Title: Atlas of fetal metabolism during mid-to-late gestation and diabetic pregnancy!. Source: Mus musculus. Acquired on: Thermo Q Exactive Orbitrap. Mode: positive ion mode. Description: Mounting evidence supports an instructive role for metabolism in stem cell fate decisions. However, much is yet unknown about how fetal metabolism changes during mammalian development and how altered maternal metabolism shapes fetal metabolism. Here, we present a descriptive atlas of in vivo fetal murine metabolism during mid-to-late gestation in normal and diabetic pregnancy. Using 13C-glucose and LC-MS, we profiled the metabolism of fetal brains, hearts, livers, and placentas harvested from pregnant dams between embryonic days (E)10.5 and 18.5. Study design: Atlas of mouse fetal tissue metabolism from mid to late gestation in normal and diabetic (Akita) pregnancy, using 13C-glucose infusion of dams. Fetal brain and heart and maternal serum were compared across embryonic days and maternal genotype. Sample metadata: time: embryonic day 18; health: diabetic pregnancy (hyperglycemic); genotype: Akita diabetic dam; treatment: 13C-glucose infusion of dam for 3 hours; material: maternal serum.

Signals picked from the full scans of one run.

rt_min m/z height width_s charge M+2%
10.32 452.006 1.8e4 23 - -
10.32 191.033 1.6e4 19 - -
10.32 465.946 1.5e4 16 - -
10.32 141.091 1.5e4 97 - -
10.32 141.113 1.3e4 52 - -
10.32 202.957 1.2e4 16 - -
10.37 363.014 1.3e5 16 - -
10.37 230.994 1.1e5 16 - -
10.37 593.001 1.1e5 16 - -
10.37 176.961 1.0e5 35 - -
10.37 367.970 9.2e4 19 - -
10.37 478.008 8.5e4 16 - -
10.37 707.995 6.4e4 13 - -
10.37 250.017 6.3e4 16 - -
10.37 482.963 5.6e4 16 - -
10.37 212.105 4.1e4 51 - -
10.37 942.938 3.9e4 13 - -
10.37 240.905 2.9e4 22 - -
10.37 449.075 2.8e4 26 - -
10.37 306.025 2.7e4 19 - -
10.37 254.972 2.6e4 19 - -
10.37 460.991 2.5e4 13 - -
10.37 120.956 2.3e4 19 - -
10.37 135.023 2.3e4 16 - -
10.37 827.942 2.1e4 19 - -
10.37 432.048 2.0e4 22 - -
10.37 487.918 2.0e4 16 - -
10.37 183.965 2.0e4 19 - -
10.37 575.985 1.9e4 16 - -
10.37 625.913 1.8e4 19 - -
10.37 602.912 1.8e4 13 - -
10.37 580.940 1.5e4 13 - -
10.37 365.009 1.4e4 13 - -
10.42 252.976 3.0e5 22 - -
10.42 137.983 2.7e5 22 - -
10.42 371.019 6.6e4 42 - -
10.42 597.957 6.2e4 16 - -
10.42 235.950 6.1e4 23 - -
10.42 712.950 5.5e4 16 - -
10.42 153.957 4.2e4 23 - -
10.42 372.925 3.5e4 19 - -
10.42 268.950 2.6e4 23 - -
10.42 947.890 1.9e4 13 - -
10.42 273.906 1.9e4 19 - -
10.42 139.979 1.5e4 13 - -
10.42 310.981 1.3e4 13 - -
10.42 211.004 1.2e4 13 - -
10.42 212.108 1.1e4 42 - -
10.48 292.959 1.1e5 13 - -
10.48 142.938 9.6e4 29 - -
10.48 257.931 8.7e4 26 - -
10.48 192.050 6.1e4 16 - -
10.48 193.988 5.0e4 35 - -
10.48 158.912 3.2e4 26 - -
10.48 262.887 2.8e4 26 - -
10.48 205.129 2.7e4 26 - -
10.48 388.045 2.6e4 26 - -
10.48 158.154 2.2e4 377 - -
10.53 198.943 3.8e4 35 - -
10.53 278.861 1.2e4 19 - -
10.53 183.101 8.5e3 42 - -
10.58 293.041 2.4e5 22 1 -
10.58 133.097 1.2e5 10 - -
10.58 445.002 4.1e4 16 - -
10.58 212.178 3.7e4 35 - -
10.58 449.958 3.5e4 13 - -
10.58 376.122 2.8e4 16 - -
10.58 214.982 2.4e4 29 - -
10.58 142.086 1.5e4 97 - -
10.58 227.211 1.2e4 360 - -
10.58 160.133 1.1e4 73 - -
10.58 244.117 1.1e4 35 - -
10.58 164.128 1.1e4 19 - -
10.64 147.028 2.9e5 16 1 13
10.64 213.070 2.8e5 16 1 -
10.64 175.023 1.7e5 16 1 11
10.64 268.065 1.1e5 16 1 -
10.64 139.002 1.1e5 19 - -
10.64 334.964 1.1e5 19 1 -
10.64 129.018 8.2e4 16 - -
10.64 266.965 6.8e4 22 1 -
10.64 175.144 6.3e4 22 - -
10.64 296.096 4.5e4 16 - -
10.64 157.013 4.3e4 19 - -
10.64 238.091 4.2e4 16 - -
10.64 283.992 3.4e4 22 - -
10.64 215.101 2.7e4 16 - -
10.64 196.044 2.5e4 13 - -
10.64 394.000 2.5e4 16 - -
10.64 288.948 2.4e4 16 - -
10.64 140.006 2.3e4 16 - -
10.64 215.025 2.3e4 16 - -
10.64 350.938 2.2e4 19 - -
10.64 215.007 2.1e4 16 - -
10.64 257.148 1.9e4 39 - -
10.64 314.033 1.8e4 16 - -
10.64 398.955 1.8e4 19 - -
10.64 111.008 1.6e4 13 - -
10.64 392.010 1.6e4 16 - -
10.64 251.069 1.5e4 45 - -
10.64 186.106 1.3e4 72 - -
10.64 617.177 1.2e4 39 - -
10.64 277.198 1.2e4 42 - -
10.64 181.089 1.1e4 45 - -
10.64 171.088 1.1e4 32 - -
10.64 173.136 9.8e3 87 - -
10.69 230.989 3.7e5 19 1 13
10.69 407.042 2.5e5 13 - -
10.69 218.026 1.7e5 19 1 -
10.69 308.090 1.7e5 58 - -
10.69 408.045 1.2e5 13 - -
10.69 409.048 8.4e4 16 - -
10.69 293.225 6.8e4 16 - -
10.69 256.042 4.4e4 19 - -
10.69 410.051 4.3e4 13 - -
10.69 314.053 4.0e4 16 - -
10.69 210.091 3.7e4 16 - -
10.69 526.990 3.4e4 13 1 -
10.69 311.087 2.6e4 13 - -
10.69 210.139 2.0e4 16 - -
10.69 224.076 2.0e4 19 - -
10.69 233.999 1.8e4 16 - -
10.69 351.012 1.8e4 13 - -
10.69 426.102 1.5e4 19 - -
10.69 325.142 1.5e4 52 - -
10.69 363.138 1.4e4 13 - -
10.69 269.976 1.3e4 26 - -
10.69 302.242 1.3e4 19 - -
10.69 288.037 1.2e4 16 - -
10.69 292.993 1.1e4 19 - -
10.69 212.137 1.0e4 13 - -
10.69 148.060 1.0e4 39 - -
10.69 332.184 9.9e3 36 - -
10.69 184.133 9.7e3 29 - -
10.69 189.148 9.2e3 32 - -
10.74 509.171 3.6e4 19 - -
10.74 214.980 3.2e4 16 - -
10.74 215.048 3.0e4 19 - -
10.74 431.030 2.7e4 23 1 -
10.74 133.091 2.5e4 13 - -
10.74 215.027 2.4e4 13 - -
10.74 409.018 2.0e4 16 - -
10.74 269.020 1.5e4 16 - -
10.74 523.069 1.4e4 13 - -
10.74 673.227 1.1e4 39 - -
10.79 133.079 8.3e4 13 - -
10.79 429.023 7.2e4 23 - -
10.79 425.186 6.4e4 16 - -
10.79 253.046 5.6e4 23 - -
10.79 213.120 4.6e4 23 - -
10.79 133.091 4.5e4 13 - -
10.79 363.153 4.0e4 16 - -
10.79 430.027 3.8e4 23 - -
10.79 171.053 2.3e4 26 - -
10.79 445.071 2.1e4 16 - -
10.79 337.060 1.5e4 16 - -
10.79 191.110 1.5e4 42 - -
10.79 133.087 1.1e4 37 - -
10.79 402.225 1.1e4 13 - -
10.79 188.175 1.1e4 58 - -
10.79 464.132 8.8e3 16 - -
10.79 236.072 8.7e3 65 - -
10.85 344.184 1.1e5 19 1 -
10.85 347.105 6.7e4 23 1 -
10.85 177.087 5.3e4 23 - -
10.85 357.248 3.9e4 26 - -
10.85 265.186 3.2e4 16 - -
10.85 136.107 2.6e4 13 - -
10.85 315.146 1.1e4 13 - -
10.85 467.052 1.1e4 16 - -
10.85 561.113 1.1e4 13 - -
10.85 145.097 8.0e3 62 - -
10.85 90.092 7.6e3 62 - -
10.90 155.079 2.3e5 27 1 4
10.90 133.137 6.7e4 26 - -
10.90 163.107 5.8e4 33 - -
10.90 133.092 5.4e4 17 - -
10.90 266.159 4.8e4 50 - -
10.90 133.102 4.1e4 20 - -
10.90 133.093 3.0e4 17 - -
10.90 70.066 2.5e4 20 - -
10.90 252.971 2.3e4 40 - -
10.90 212.059 1.8e4 30 - -
10.90 133.104 1.7e4 23 - -
10.90 116.103 1.4e4 23 - -
10.90 253.055 1.3e4 24 - -
10.90 330.071 1.2e4 114 - -
10.90 116.075 1.2e4 17 - -
10.90 369.086 1.1e4 20 - -
10.90 467.064 9.5e3 13 - -
10.90 373.243 9.5e3 20 - -
10.90 185.089 7.8e3 20 - -
10.96 133.113 7.9e4 30 1 -
10.96 116.084 2.3e4 20 - -
10.96 451.005 7.1e3 20 - -
11.01 236.997 1.3e5 65 1 13
11.01 133.058 3.7e4 20 - -
11.01 218.149 7.3e3 27 - -
11.01 448.084 7.1e3 45 - -
11.01 365.205 6.3e3 52 - -
